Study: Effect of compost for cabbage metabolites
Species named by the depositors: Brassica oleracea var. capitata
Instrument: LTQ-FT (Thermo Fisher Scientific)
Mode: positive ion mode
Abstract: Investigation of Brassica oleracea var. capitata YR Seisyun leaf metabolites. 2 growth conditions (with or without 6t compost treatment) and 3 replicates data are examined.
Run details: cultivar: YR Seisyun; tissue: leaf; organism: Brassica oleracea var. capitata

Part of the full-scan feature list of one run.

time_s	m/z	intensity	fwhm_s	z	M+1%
676	307.083	9.9e4	15	-	-
691	377.041	4.8e4	63	-	-
721	173.128	2.9e5	8	-	-
721	173.126	6.2e4	8	-	-
721	132.101	5.0e4	12	-	-
724	263.142	1.0e5	8	-	-
724	319.150	6.2e4	20	-	-
726	173.128	6.7e5	10	1	13
726	132.102	8.9e4	11	-	-
726	173.129	8.5e4	10	-	-
726	132.102	8.2e4	12	-	-
727	173.126	1.5e5	11	-	-
729	1232.789	4.8e4	17	1	82
731	263.142	2.2e5	10	-	-
731	263.140	5.1e4	13	-	-
733	282.137	5.8e4	8	-	-
751	173.128	3.3e5	12	1	10
751	173.127	6.2e4	8	-	-
757	173.128	1.5e5	9	1	22
770	323.069	7.8e4	8	-	-
777	342.140	5.8e4	7	-	-
783	235.180	1.7e5	60	1	21
787	469.353	5.5e4	65	1	43
819	235.180	1.8e5	38	-	-
823	325.139	2.0e5	11	-	-
830	235.180	1.8e5	9	-	-
832	469.353	5.2e4	26	-	-
847	328.087	9.5e4	15	1	15
851	328.088	1.8e5	15	1	8
851	310.077	9.8e4	15	1	20
851	442.098	7.1e4	20	-	-
868	506.186	1.2e5	11	1	20
877	166.086	2.9e5	8	1	13
879	207.110	1.0e5	6	1	14
879	207.114	7.3e4	12	-	-
879	609.269	4.9e4	421	-	-
881	207.113	7.6e5	10	1	12
881	207.110	1.4e5	10	1	10
881	630.141	9.8e4	12	1	21
881	609.256	7.3e4	428	-	-
